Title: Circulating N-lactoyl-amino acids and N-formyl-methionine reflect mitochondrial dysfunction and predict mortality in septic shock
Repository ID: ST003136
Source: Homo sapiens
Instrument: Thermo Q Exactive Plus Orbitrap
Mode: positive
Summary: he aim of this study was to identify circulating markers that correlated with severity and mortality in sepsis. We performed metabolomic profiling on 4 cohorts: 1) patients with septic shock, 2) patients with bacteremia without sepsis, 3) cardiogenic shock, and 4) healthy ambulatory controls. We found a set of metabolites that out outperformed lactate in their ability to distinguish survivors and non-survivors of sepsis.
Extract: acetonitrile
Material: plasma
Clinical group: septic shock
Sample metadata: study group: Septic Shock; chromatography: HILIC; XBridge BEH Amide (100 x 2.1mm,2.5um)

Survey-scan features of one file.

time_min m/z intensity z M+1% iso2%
1.60 716.522 1.1e6 1 42 29
1.60 125.000 7.4e5 - - -
1.60 329.232 7.2e5 - - -
1.60 256.300 5.8e5 - - -
1.60 798.563 5.2e5 - - -
1.60 130.065 3.4e5 - - -
1.60 772.548 3.1e5 1 53 -
1.60 800.577 3.1e5 - - -
1.60 802.593 2.7e5 - - -
1.60 609.363 2.5e5 - - -
1.60 194.139 2.4e5 - - -
1.60 773.622 1.8e5 - - -
1.60 138.066 1.7e5 - - -
1.60 757.856 1.7e5 - - -
1.60 213.160 1.5e5 - - -
1.60 169.133 1.4e5 - - -
1.60 143.107 1.2e5 - - -
1.60 118.065 1.1e5 - - -
1.62 360.126 1.2e6 1 26 -
1.62 785.650 1.1e6 - - -
1.62 809.650 9.8e5 - - -
1.62 296.126 9.5e5 1 10 -
1.62 757.621 9.4e5 - - -
1.62 786.659 9.3e5 - - -
1.62 690.563 6.3e5 1 31 -
1.62 904.591 6.3e5 1 53 20
1.62 501.335 5.9e5 - - -
1.62 732.607 5.7e5 - - -
1.62 607.349 5.7e5 - - -
1.62 591.319 3.9e5 - - -
1.62 134.096 3.8e5 - - -
1.62 781.618 3.2e5 - - -
1.62 687.543 3.1e5 - - -
1.62 456.368 2.7e5 - - -
1.62 799.668 2.7e5 - - -
1.62 717.589 2.5e5 - - -
1.62 300.134 2.5e5 - - -
1.62 71.072 1.8e5 - - -
1.62 887.563 1.8e5 - - -
1.62 717.555 1.7e5 - - -
1.62 167.107 1.5e5 - - -
1.62 603.534 9.2e4 - - -
1.62 90.183 8.1e4 - - -
1.64 816.621 7.1e5 1 53 -
1.64 500.304 7.0e5 1 18 -
1.64 182.081 6.0e5 - - -
1.64 517.331 4.7e5 - - -
1.64 372.311 4.4e5 - - -
1.64 156.102 4.0e5 - - -
1.64 818.637 3.1e5 1 52 -
1.64 589.301 3.0e5 - - -
1.64 130.086 2.8e5 - - -
1.64 157.084 2.8e5 - - -
1.64 842.636 1.6e5 - - -
1.64 840.622 1.5e5 - - -
1.64 136.076 1.4e5 - - -
1.64 85.028 1.1e5 - - -
1.64 165.112 1.0e5 - - -
1.66 164.071 4.0e5 - - -
1.66 480.344 3.7e5 - - -
1.66 330.245 2.1e5 - - -
1.66 550.387 1.9e5 - - -
1.66 365.232 1.8e5 - - -
1.66 284.116 1.7e5 - - -
1.66 152.128 1.6e5 - - -
1.66 141.102 1.1e5 - - -
1.66 124.043 1.1e5 - - -
1.66 815.691 9.7e4 - - -
1.66 205.086 7.1e4 - - -
1.66 209.129 6.8e4 - - -
1.68 568.339 7.4e5 1 32 -
1.68 358.295 5.5e5 - - -
1.68 179.128 4.7e5 - - -
1.68 283.108 2.1e5 - - -
1.68 570.356 2.0e5 - - -
1.68 581.239 1.9e5 - - -
1.68 582.245 1.7e5 - - -
1.68 602.299 1.3e5 - - -
1.68 204.087 1.1e5 - - -
1.68 104.106 1.1e5 - - -
1.68 322.176 1.0e5 - - -
1.68 314.147 6.7e4 - - -
1.68 138.055 5.4e4 - - -
1.70 356.279 7.4e5 1 23 -
1.70 542.323 5.5e5 - - -
1.70 400.196 4.7e5 - - -
1.70 844.653 3.0e5 1 51 -
1.70 548.371 1.7e5 - - -
1.72 84.507 8.5e5 - - -
1.72 526.293 5.6e5 1 41 -
1.72 554.393 5.1e5 1 34 -
1.72 508.376 5.1e5 1 32 -
1.72 498.288 4.8e5 1 25 -
1.72 302.215 4.5e5 - - -
1.72 595.271 2.9e5 - - -
1.72 124.083 1.6e5 - - -
1.72 508.340 1.3e5 - - -
1.72 480.278 1.3e5 - - -
1.72 780.455 1.0e5 - - -
1.72 109.101 6.0e4 - - -
1.74 502.292 1.0e6 1 27 -
1.74 482.324 9.9e5 1 38 -
1.74 518.322 9.9e5 1 33 -
1.74 482.360 4.8e5 1 33 -
1.74 991.672 2.6e5 - - -
1.74 146.060 1.1e5 - - -
1.74 305.149 8.2e4 - - -
1.76 480.309 7.7e5 1 23 -
1.76 100.076 6.9e5 - - -
1.76 874.785 6.8e5 - - -
1.76 72.081 4.6e5 - - -
1.76 184.060 3.6e5 - - -
1.76 330.264 3.1e5 - - -
1.76 872.770 3.1e5 1 56 -
1.76 391.284 2.0e5 - - -
1.76 350.207 1.1e5 - - -
1.76 243.134 7.1e4 - - -
1.76 369.352 6.7e4 - - -
1.76 924.800 6.3e4 - - -
1.76 161.117 6.2e4 - - -
1.78 340.248 3.8e5 1 20 -
1.78 132.102 2.9e5 - - -
1.78 139.087 2.7e5 - - -
1.78 195.113 2.3e5 - - -
1.78 901.804 1.9e5 - - -
1.78 898.785 1.4e5 1 54 -
1.78 85.040 8.0e4 - - -
1.80 478.293 9.7e5 1 26 -
1.80 454.293 5.0e5 1 21 -
1.80 848.770 1.7e5 - - -
1.80 226.130 1.4e5 - - -
1.80 111.055 1.1e5 - - -
1.80 846.754 7.9e4 - - -
1.80 315.134 6.3e4 - - -
1.80 430.244 5.7e4 - - -
1.82 158.118 4.8e5 - - -
1.82 876.800 4.2e5 - - -
1.82 468.309 3.8e5 1 32 -
1.82 902.816 3.8e5 - - -
1.82 517.331 3.7e5 - - -
1.82 875.789 3.3e5 - - -
1.82 673.528 2.8e5 - - -
1.82 904.591 2.8e5 - - -
1.82 589.302 2.7e5 - - -
1.82 591.318 2.6e5 1 33 -
1.82 182.069 2.2e5 - - -
1.82 128.107 1.8e5 - - -
1.82 214.144 1.5e5 - - -
1.82 725.557 8.7e4 - - -
1.82 256.263 8.2e4 - - -
1.82 102.055 8.2e4 - - -
1.82 257.070 6.7e4 - - -
1.82 203.054 5.7e4 - - -
1.84 500.304 4.5e5 - - -
1.84 218.092 3.8e5 1 13 -
1.84 144.102 3.7e5 - - -
1.84 285.124 3.0e5 1 17 -
1.84 169.097 1.3e5 - - -
1.84 915.812 1.3e5 1 59 -
1.84 145.076 1.1e5 - - -
1.84 268.100 8.7e4 - - -
1.84 124.051 8.4e4 - - -
1.84 287.139 7.0e4 - - -
1.84 587.287 6.7e4 - - -
1.84 201.033 6.7e4 - - -
1.84 723.541 6.6e4 - - -
1.84 522.287 6.5e4 - - -
1.84 196.097 6.4e4 - - -
1.84 647.512 5.4e4 - - -
1.84 115.087 5.2e4 - - -
1.84 394.295 4.8e4 - - -
1.86 482.294 3.1e5 - - -
1.86 124.076 2.3e5 - - -
1.86 86.060 2.1e5 - - -
1.86 192.160 1.9e5 - - -
1.86 115.050 1.4e5 - - -
1.86 333.075 1.1e5 - - -
1.86 850.784 1.0e5 - - -
1.86 172.097 8.3e4 - - -
1.86 170.080 7.8e4 - - -
1.86 222.099 7.2e4 - - -
1.86 149.071 7.1e4 - - -
1.86 155.107 6.7e4 - - -
1.86 161.071 5.1e4 - - -
1.88 185.103 8.6e5 1 9 -
1.88 258.156 4.5e5 1 11 -
1.88 142.032 3.2e5 - - -
1.88 225.999 3.1e5 - - -
1.88 903.820 2.5e5 - - -
1.88 138.091 1.6e5 - - -
1.88 183.113 1.1e5 - - -
1.88 214.096 9.7e4 - - -
1.88 926.816 7.6e4 - - -
1.88 89.071 7.6e4 - - -
1.90 178.090 6.5e5 1 8 -
1.90 190.090 5.2e5 - - -
1.90 199.001 5.0e5 - - -
1.90 900.801 2.6e5 - - -
1.90 129.139 1.8e5 - - -
1.90 141.066 1.3e5 - - -
